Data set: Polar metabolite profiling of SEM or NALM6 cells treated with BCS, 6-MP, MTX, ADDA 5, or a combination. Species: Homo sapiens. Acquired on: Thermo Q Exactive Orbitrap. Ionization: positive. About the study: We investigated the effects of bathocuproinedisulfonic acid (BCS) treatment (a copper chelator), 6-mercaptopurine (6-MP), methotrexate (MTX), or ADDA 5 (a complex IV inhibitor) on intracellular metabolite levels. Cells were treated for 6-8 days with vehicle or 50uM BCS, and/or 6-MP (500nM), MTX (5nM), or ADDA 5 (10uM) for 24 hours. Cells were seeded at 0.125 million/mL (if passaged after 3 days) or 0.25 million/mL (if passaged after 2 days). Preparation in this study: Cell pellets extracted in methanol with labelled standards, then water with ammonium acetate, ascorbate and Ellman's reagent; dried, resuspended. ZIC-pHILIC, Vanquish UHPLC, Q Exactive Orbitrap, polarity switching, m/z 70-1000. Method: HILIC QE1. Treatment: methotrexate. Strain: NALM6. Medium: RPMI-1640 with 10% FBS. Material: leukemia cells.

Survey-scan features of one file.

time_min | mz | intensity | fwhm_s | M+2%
4.92 | 89.071 | 1.5e5 | 48 | -
4.92 | 419.112 | 1.5e5 | 56 | -
4.92 | 768.551 | 1.4e5 | 37 | -
4.92 | 314.134 | 1.4e5 | 62 | -
4.92 | 147.091 | 1.3e5 | 115 | -
4.92 | 357.092 | 1.2e5 | 13 | -
4.92 | 746.567 | 1.2e5 | 18 | -
4.92 | 808.582 | 1.1e5 | 24 | -
4.92 | 227.183 | 1.0e5 | 14 | -
4.92 | 158.081 | 1.0e5 | 10 | -
4.92 | 292.113 | 9.8e4 | 38 | -
4.92 | 139.086 | 9.4e4 | 13 | -
4.92 | 484.253 | 9.0e4 | 27 | -
4.92 | 467.090 | 8.7e4 | 21 | -
4.95 | 228.097 | 1.7e5 | 21 | -
4.95 | 747.607 | 1.2e5 | 22 | -
4.95 | 502.242 | 1.1e5 | 50 | -
4.95 | 84.064 | 8.7e4 | 66 | -
4.98 | 217.082 | 3.7e5 | 32 | -
4.98 | 264.079 | 1.5e5 | 19 | -
4.98 | 537.191 | 1.3e5 | 34 | -
4.98 | 334.113 | 1.1e5 | 48 | -
4.98 | 525.280 | 9.1e4 | 26 | -
4.98 | 255.097 | 8.9e4 | 11 | -
4.98 | 157.133 | 8.6e4 | 16 | -
5.00 | 133.031 | 7.2e5 | 18 | -
5.00 | 109.063 | 4.9e5 | 22 | -
5.00 | 155.068 | 3.8e5 | 18 | -
5.00 | 312.114 | 3.5e5 | 43 | -
5.00 | 104.053 | 2.5e5 | 18 | -
5.00 | 131.081 | 2.3e5 | 26 | -
5.00 | 253.079 | 2.1e5 | 22 | -
5.00 | 328.109 | 2.0e5 | 51 | -
5.00 | 140.044 | 1.4e5 | 16 | -
5.00 | 680.478 | 1.3e5 | 61 | -
5.00 | 812.612 | 1.2e5 | 43 | -
5.00 | 521.196 | 1.2e5 | 43 | -
5.00 | 118.065 | 1.1e5 | 30 | -
5.00 | 378.169 | 1.1e5 | 42 | -
5.00 | 744.589 | 9.2e4 | 18 | -
5.03 | 173.055 | 6.3e5 | 29 | -
5.03 | 158.068 | 4.0e5 | 19 | -
5.03 | 286.103 | 2.6e5 | 53 | -
5.03 | 130.061 | 2.1e5 | 34 | -
5.03 | 273.107 | 1.8e5 | 42 | -
5.03 | 272.075 | 1.6e5 | 53 | -
5.03 | 137.045 | 1.4e5 | 16 | -
5.03 | 270.315 | 1.4e5 | 40 | -
5.03 | 548.228 | 1.4e5 | 37 | -
5.03 | 146.060 | 1.3e5 | 13 | -
5.03 | 237.086 | 1.2e5 | 21 | -
5.03 | 735.571 | 1.2e5 | 19 | -
5.03 | 373.124 | 1.1e5 | 29 | -
5.03 | 198.104 | 1.1e5 | 16 | -
5.03 | 522.251 | 1.1e5 | 72 | -
5.03 | 260.123 | 1.0e5 | 62 | -
5.03 | 759.571 | 1.0e5 | 18 | -
5.06 | 216.134 | 8.5e5 | 19 | -
5.06 | 264.107 | 2.0e5 | 99 | -
5.06 | 124.039 | 1.9e5 | 43 | -
5.06 | 195.037 | 1.3e5 | 29 | -
5.06 | 258.097 | 1.2e5 | 22 | -
5.06 | 192.138 | 8.6e4 | 21 | -
5.06 | 147.080 | 7.9e4 | 29 | -
5.08 | 172.067 | 4.8e5 | 22 | -
5.08 | 237.195 | 4.2e5 | 54 | -
5.08 | 396.198 | 2.4e5 | 34 | -
5.08 | 152.034 | 2.3e5 | 78 | -
5.08 | 85.076 | 2.3e5 | 16 | -
5.08 | 166.053 | 2.2e5 | 19 | -
5.08 | 320.060 | 1.5e5 | 19 | -
5.08 | 718.572 | 1.4e5 | 43 | -
5.08 | 251.185 | 1.3e5 | 29 | -
5.08 | 234.076 | 1.0e5 | 34 | -
5.08 | 160.096 | 8.7e4 | 13 | -
5.08 | 182.092 | 8.7e4 | 24 | -
5.11 | 139.058 | 1.6e5 | 21 | -
5.11 | 172.108 | 1.2e5 | 22 | -
5.11 | 137.034 | 9.6e4 | 21 | -
5.14 | 203.092 | 1.0e5 | 21 | -
5.16 | 113.023 | 3.2e5 | 27 | -
5.16 | 242.082 | 2.5e5 | 14 | -
5.16 | 354.227 | 1.2e5 | 30 | -
5.16 | 452.245 | 1.0e5 | 69 | -
5.16 | 258.108 | 9.5e4 | 32 | -
5.16 | 332.330 | 9.2e4 | 24 | -
5.16 | 362.107 | 8.0e4 | 13 | -
5.16 | 345.129 | 7.9e4 | 10 | -
5.16 | 199.144 | 7.6e4 | 37 | -
5.16 | 184.108 | 7.1e4 | 19 | -
5.16 | 213.159 | 6.4e4 | 13 | -
5.16 | 359.371 | 6.3e4 | 19 | -
5.19 | 836.914 | 5.0e5 | 37 | 25
5.19 | 721.506 | 4.7e5 | 144 | -
5.19 | 124.050 | 3.6e5 | 24 | -
5.19 | 119.081 | 3.4e5 | 35 | -
5.19 | 386.162 | 2.6e5 | 93 | -
5.19 | 163.097 | 2.3e5 | 6 | -
5.19 | 216.075 | 2.0e5 | 22 | -
5.19 | 852.888 | 2.0e5 | 34 | -
5.19 | 216.078 | 1.9e5 | 18 | -
5.19 | 428.384 | 1.8e5 | 34 | -
5.19 | 202.082 | 1.5e5 | 18 | -
5.19 | 152.070 | 1.5e5 | 26 | -
5.19 | 239.148 | 1.4e5 | 32 | -
5.19 | 98.047 | 1.1e5 | 13 | -
5.19 | 507.259 | 1.0e5 | 37 | -
5.19 | 203.055 | 8.2e4 | 8 | -
5.19 | 343.147 | 7.8e4 | 14 | -
5.22 | 124.093 | 5.7e5 | 10 | -
5.22 | 160.060 | 3.0e5 | 22 | -
5.22 | 158.117 | 1.9e5 | 27 | -
5.22 | 375.103 | 1.4e5 | 38 | -
5.22 | 237.163 | 7.1e4 | 54 | -
5.24 | 319.065 | 7.1e5 | 26 | -
5.24 | 203.138 | 1.5e5 | 22 | -
5.27 | 461.358 | 2.9e5 | 27 | -
5.27 | 341.047 | 1.9e5 | 43 | -
5.27 | 154.097 | 1.7e5 | 38 | -
5.27 | 410.373 | 1.6e5 | 38 | -
5.27 | 438.123 | 1.4e5 | 27 | -
5.27 | 231.108 | 1.4e5 | 29 | -
5.27 | 292.113 | 1.3e5 | 13 | -
5.27 | 166.086 | 8.6e4 | 32 | -
5.27 | 374.362 | 7.7e4 | 19 | -
5.30 | 124.094 | 4.8e5 | 21 | -
5.30 | 150.102 | 1.3e5 | 80 | -
5.30 | 196.071 | 1.1e5 | 11 | -
5.30 | 124.072 | 1.1e5 | 21 | -
5.30 | 305.141 | 9.8e4 | 22 | -
5.30 | 135.055 | 9.3e4 | 26 | -
5.30 | 213.123 | 8.5e4 | 37 | -
5.30 | 124.067 | 6.9e4 | 18 | -
5.30 | 365.025 | 6.3e4 | 10 | -
5.32 | 176.091 | 6.8e5 | 22 | -
5.32 | 124.080 | 6.7e5 | 6 | -
5.32 | 72.068 | 5.7e5 | 10 | -
5.32 | 124.074 | 2.1e5 | 8 | -
5.32 | 107.060 | 1.2e5 | 35 | -
5.32 | 110.071 | 1.0e5 | 40 | -
5.32 | 136.050 | 8.9e4 | 27 | -
5.32 | 220.119 | 8.7e4 | 10 | -
5.32 | 306.118 | 7.7e4 | 24 | -
5.38 | 124.124 | 3.1e5 | 16 | -
5.38 | 76.039 | 1.8e5 | 43 | -
5.38 | 275.073 | 9.3e4 | 30 | -
5.38 | 150.026 | 8.2e4 | 13 | -
5.38 | 334.112 | 8.0e4 | 14 | -
5.38 | 133.079 | 7.7e4 | 40 | -
5.38 | 456.916 | 7.0e4 | 24 | -
5.40 | 380.090 | 9.0e5 | 30 | -
5.40 | 143.081 | 5.3e5 | 54 | -
5.40 | 274.103 | 1.5e5 | 24 | -
5.40 | 214.082 | 1.3e5 | 24 | -
5.40 | 305.133 | 1.2e5 | 30 | -
5.40 | 329.133 | 1.0e5 | 18 | -
5.40 | 158.081 | 8.3e4 | 27 | -
5.40 | 157.133 | 7.9e4 | 19 | -
5.43 | 225.086 | 5.2e5 | 27 | -
5.43 | 72.044 | 2.2e5 | 34 | -
5.43 | 135.101 | 9.2e4 | 50 | -
5.43 | 97.039 | 8.9e4 | 42 | -
5.46 | 189.087 | 3.9e5 | 24 | -
5.46 | 138.076 | 1.3e5 | 32 | -
5.46 | 129.102 | 1.3e5 | 24 | -
5.46 | 327.081 | 8.9e4 | 27 | -
5.48 | 168.011 | 5.5e5 | 6 | -
5.48 | 124.071 | 1.8e5 | 26 | -
5.48 | 287.123 | 1.7e5 | 32 | -
5.48 | 202.180 | 1.4e5 | 35 | -
5.48 | 73.076 | 1.3e5 | 38 | -
5.48 | 165.113 | 9.2e4 | 40 | -
5.48 | 403.117 | 8.1e4 | 21 | -
5.48 | 128.107 | 6.6e4 | 13 | -
5.48 | 202.090 | 6.2e4 | 13 | -
5.51 | 410.101 | 2.2e5 | 26 | -
5.51 | 125.092 | 1.6e5 | 14 | -
5.51 | 304.113 | 1.4e5 | 50 | -
5.51 | 251.185 | 1.2e5 | 42 | -
5.51 | 330.336 | 1.0e5 | 51 | -
5.51 | 373.123 | 8.8e4 | 13 | -
5.54 | 188.091 | 6.5e4 | 16 | -
5.56 | 282.132 | 8.6e4 | 10 | -
5.59 | 217.045 | 4.7e5 | 16 | -
5.59 | 410.073 | 3.9e5 | 26 | -
5.59 | 256.056 | 3.6e5 | 11 | -
5.59 | 384.076 | 2.7e5 | 13 | -
5.59 | 388.048 | 2.4e5 | 19 | -
5.59 | 383.092 | 2.4e5 | 13 | -
5.59 | 428.083 | 2.1e5 | 19 | -
5.59 | 444.043 | 1.9e5 | 13 | -
5.59 | 366.065 | 1.6e5 | 19 | -
5.59 | 117.066 | 1.5e5 | 42 | -
5.59 | 240.050 | 1.4e5 | 11 | -
5.59 | 618.059 | 1.4e5 | 16 | -
5.59 | 348.055 | 1.3e5 | 16 | -
5.59 | 415.028 | 1.2e5 | 21 | -
5.59 | 170.092 | 1.2e5 | 46 | -
5.59 | 389.118 | 1.1e5 | 34 | -
5.59 | 329.097 | 1.0e5 | 19 | -
5.59 | 426.032 | 9.4e4 | 16 | -
5.59 | 256.081 | 8.3e4 | 8 | -
5.59 | 101.066 | 8.0e4 | 26 | -
5.59 | 306.081 | 7.1e4 | 26 | -
5.62 | 192.050 | 3.6e5 | 22 | -
5.62 | 276.107 | 2.5e5 | 18 | -
5.62 | 126.087 | 1.4e5 | 67 | -
5.62 | 223.100 | 1.4e5 | 54 | -
5.62 | 132.065 | 1.3e5 | 45 | -
5.62 | 177.087 | 1.1e5 | 27 | -
5.62 | 362.107 | 9.9e4 | 24 | -
5.62 | 301.102 | 9.2e4 | 45 | -
5.62 | 381.170 | 9.1e4 | 35 | -
5.62 | 252.047 | 7.7e4 | 19 | -
5.62 | 99.068 | 7.5e4 | 14 | -
5.62 | 130.086 | 6.8e4 | 14 | -
5.62 | 185.044 | 6.4e4 | 19 | -
5.62 | 92.110 | 6.0e4 | 13 | -
5.64 | 246.108 | 1.3e5 | 24 | -
5.64 | 194.117 | 1.3e5 | 26 | -
5.64 | 97.076 | 1.2e5 | 48 | -
5.67 | 112.039 | 8.1e5 | 29 | -
5.67 | 160.133 | 4.7e5 | 24 | -
5.67 | 174.039 | 2.6e5 | 27 | -
5.67 | 134.117 | 1.3e5 | 18 | -
5.67 | 85.076 | 1.1e5 | 10 | -
5.67 | 521.196 | 1.0e5 | 21 | -
5.67 | 307.113 | 8.8e4 | 11 | -
5.70 | 178.108 | 7.7e5 | 18 | -
5.70 | 196.119 | 7.1e5 | 18 | -
5.70 | 202.108 | 6.5e5 | 8 | -
5.70 | 168.011 | 6.5e5 | 6 | -
5.70 | 137.082 | 5.0e5 | 22 | -
5.70 | 349.087 | 4.3e5 | 11 | -
5.70 | 337.031 | 3.4e5 | 6 | -
5.70 | 167.154 | 3.2e5 | 8 | -
5.70 | 146.044 | 3.1e5 | 18 | -
5.70 | 178.049 | 3.1e5 | 74 | -
5.70 | 195.135 | 2.5e5 | 21 | -
5.70 | 218.065 | 2.0e5 | 27 | -
5.70 | 246.097 | 1.8e5 | 24 | -
5.70 | 339.129 | 1.7e5 | 32 | -
5.70 | 258.060 | 1.6e5 | 18 | -
5.70 | 191.066 | 1.5e5 | 42 | -
5.70 | 210.060 | 1.5e5 | 22 | -
5.70 | 226.070 | 1.4e5 | 26 | -
5.70 | 184.073 | 1.3e5 | 22 | -
5.70 | 152.081 | 1.3e5 | 43 | -
5.70 | 127.086 | 1.2e5 | 10 | -
5.70 | 139.086 | 1.2e5 | 42 | -
5.70 | 209.055 | 1.2e5 | 14 | -
5.70 | 138.091 | 1.2e5 | 14 | -
5.70 | 192.138 | 9.6e4 | 19 | -
5.70 | 131.085 | 9.5e4 | 66 | -
5.70 | 365.026 | 9.0e4 | 29 | -
5.70 | 194.092 | 8.8e4 | 11 | -
5.70 | 194.044 | 8.8e4 | 46 | -
5.70 | 280.101 | 8.0e4 | 24 | -
5.70 | 213.159 | 7.8e4 | 24 | -
5.72 | 124.051 | 3.5e5 | 21 | -
5.72 | 201.050 | 1.2e5 | 19 | -
5.72 | 393.290 | 1.0e5 | 42 | -
5.72 | 104.107 | 7.4e4 | 10 | -
5.75 | 72.081 | 2.6e5 | 27 | -
5.75 | 150.076 | 1.4e5 | 18 | -
5.75 | 143.045 | 8.8e4 | 30 | -
5.78 | 300.068 | 7.0e5 | 19 | -
5.78 | 77.091 | 5.4e5 | 21 | -
5.78 | 260.076 | 3.9e5 | 18 | -
5.78 | 438.220 | 3.3e5 | 146 | -
5.78 | 408.971 | 1.7e5 | 30 | -
5.78 | 170.044 | 1.1e5 | 26 | -
5.78 | 84.055 | 9.5e4 | 22 | -
5.78 | 239.102 | 9.3e4 | 24 | -
5.78 | 124.068 | 6.8e4 | 11 | -
5.78 | 438.124 | 6.6e4 | 11 | -
5.80 | 134.081 | 1.8e5 | 16 | -
5.80 | 263.087 | 1.5e5 | 26 | -
5.80 | 316.042 | 8.3e4 | 8 | -
5.83 | 205.191 | 1.8e5 | 42 | -
5.83 | 120.060 | 1.2e5 | 10 | -
5.83 | 228.232 | 1.2e5 | 147 | -
5.83 | 222.055 | 1.1e5 | 37 | -
5.83 | 378.169 | 9.5e4 | 30 | -
5.83 | 199.039 | 8.3e4 | 14 | -
5.83 | 838.911 | 6.0e4 | 16 | -
5.86 | 241.154 | 6.8e5 | 22 | -
5.86 | 168.011 | 6.6e5 | 8 | -
5.86 | 415.097 | 4.8e5 | 8 | -
5.86 | 332.061 | 4.5e5 | 8 | -
5.86 | 349.087 | 3.6e5 | 6 | -
5.86 | 182.044 | 3.0e5 | 19 | -
5.86 | 336.139 | 2.4e5 | 21 | -
5.86 | 299.086 | 1.9e5 | 43 | -
5.86 | 334.112 | 1.6e5 | 42 | -
5.86 | 174.127 | 1.2e5 | 106 | -
5.86 | 150.026 | 9.0e4 | 14 | -
5.86 | 282.132 | 7.6e4 | 6 | -
5.86 | 89.071 | 6.9e4 | 13 | -
5.86 | 139.988 | 6.6e4 | 14 | -
5.88 | 397.145 | 5.1e5 | 13 | -
5.88 | 166.072 | 4.0e5 | 24 | -
5.88 | 440.942 | 3.4e5 | 29 | -
5.88 | 393.150 | 3.4e5 | 13 | -
5.88 | 240.109 | 3.0e5 | 27 | -
5.88 | 242.124 | 1.8e5 | 18 | -
5.88 | 436.222 | 1.5e5 | 27 | -
5.88 | 804.940 | 1.3e5 | 42 | -
5.88 | 241.117 | 1.2e5 | 18 | -
5.88 | 124.105 | 9.4e4 | 16 | -
5.88 | 420.318 | 8.9e4 | 16 | -
5.88 | 319.113 | 8.2e4 | 11 | -
5.88 | 91.724 | 7.2e4 | 13 | -
5.91 | 116.066 | 1.8e5 | 16 | -
5.91 | 288.118 | 1.3e5 | 27 | -
5.91 | 158.092 | 7.7e4 | 10 | -
5.94 | 124.099 | 9.2e5 | 10 | -
5.96 | 320.078 | 2.5e5 | 16 | -
5.96 | 169.097 | 1.6e5 | 37 | -
5.96 | 242.157 | 9.3e4 | 18 | -
5.96 | 116.037 | 8.7e4 | 10 | -
5.96 | 100.039 | 8.3e4 | 10 | -
5.96 | 507.259 | 7.9e4 | 22 | -
5.99 | 120.060 | 3.2e5 | 11 | -
5.99 | 370.167 | 2.6e5 | 45 | -
5.99 | 120.071 | 1.7e5 | 13 | -
6.02 | 197.000 | 7.9e5 | 18 | -
6.02 | 518.256 | 7.8e5 | 30 | -
6.02 | 165.051 | 6.4e5 | 32 | -
6.02 | 181.028 | 5.8e5 | 43 | -
6.02 | 435.219 | 4.6e5 | 69 | -
6.02 | 120.061 | 3.8e5 | 26 | -
6.02 | 295.053 | 3.6e5 | 45 | -
6.02 | 124.123 | 3.3e5 | 19 | -
6.02 | 444.379 | 2.9e5 | 32 | -
6.02 | 199.001 | 2.3e5 | 21 | -
6.02 | 183.061 | 2.0e5 | 27 | -
6.02 | 121.081 | 1.8e5 | 27 | -
6.02 | 136.021 | 1.8e5 | 10 | -
6.02 | 176.139 | 1.6e5 | 18 | -
6.02 | 206.077 | 1.5e5 | 16 | -
6.02 | 180.086 | 1.4e5 | 14 | -
6.02 | 120.030 | 1.1e5 | 10 | -
6.02 | 199.999 | 1.1e5 | 10 | -
6.02 | 525.279 | 1.1e5 | 26 | -
6.02 | 141.138 | 1.1e5 | 11 | -
6.02 | 231.108 | 1.0e5 | 10 | -
6.02 | 113.107 | 8.6e4 | 24 | -
6.02 | 116.103 | 8.2e4 | 8 | -
6.02 | 387.165 | 7.4e4 | 13 | -
6.04 | 103.039 | 9.0e5 | 26 | -
6.04 | 85.028 | 4.4e5 | 21 | -
6.04 | 121.062 | 2.2e5 | 26 | -
6.04 | 229.154 | 2.2e5 | 26 | -
6.04 | 117.067 | 1.5e5 | 11 | -
6.04 | 157.170 | 1.5e5 | 5 | -
6.04 | 412.389 | 1.4e5 | 32 | -
6.04 | 200.996 | 1.0e5 | 21 | -
6.07 | 230.186 | 1.9e5 | 16 | -
6.10 | 452.075 | 8.8e5 | 11 | -
6.10 | 361.123 | 8.8e5 | 13 | -
6.10 | 258.060 | 8.5e5 | 26 | -
6.10 | 347.108 | 7.2e5 | 14 | -
6.10 | 359.108 | 7.0e5 | 30 | -
6.10 | 124.063 | 6.9e5 | 13 | -
6.10 | 199.071 | 6.9e5 | 14 | -
6.10 | 403.079 | 6.2e5 | 13 | -
6.10 | 286.103 | 6.1e5 | 11 | -
6.10 | 419.129 | 6.1e5 | 14 | -
6.10 | 391.134 | 5.8e5 | 13 | -
6.10 | 386.119 | 5.6e5 | 13 | -
6.10 | 228.050 | 5.5e5 | 14 | -
6.10 | 328.077 | 5.4e5 | 13 | -
6.10 | 380.090 | 4.8e5 | 13 | -
6.10 | 343.113 | 4.6e5 | 14 | -
6.10 | 385.069 | 4.1e5 | 14 | -
6.10 | 241.081 | 3.9e5 | 22 | -
6.10 | 371.108 | 3.8e5 | 14 | -
6.10 | 404.129 | 3.7e5 | 16 | -
6.10 | 261.144 | 3.6e5 | 8 | -
6.10 | 385.087 | 3.6e5 | 16 | -
6.10 | 274.080 | 3.6e5 | 6 | -
6.10 | 298.053 | 3.5e5 | 13 | -
6.10 | 317.097 | 3.5e5 | 16 | -
6.10 | 325.063 | 3.5e5 | 11 | -
6.10 | 476.036 | 3.3e5 | 10 | -
6.10 | 396.086 | 3.1e5 | 14 | -
6.10 | 340.113 | 3.1e5 | 13 | -
6.10 | 772.067 | 3.0e5 | 6 | -
6.10 | 242.113 | 3.0e5 | 14 | -
6.10 | 445.108 | 3.0e5 | 21 | -
6.10 | 186.039 | 2.9e5 | 13 | -
6.10 | 399.102 | 2.9e5 | 22 | -
6.10 | 423.048 | 2.8e5 | 13 | -
6.10 | 424.080 | 2.6e5 | 11 | -
6.10 | 372.140 | 2.5e5 | 11 | -
6.10 | 512.096 | 2.5e5 | 13 | -
6.10 | 400.080 | 2.5e5 | 11 | -
6.10 | 350.002 | 2.4e5 | 6 | -
6.10 | 357.092 | 2.4e5 | 13 | -
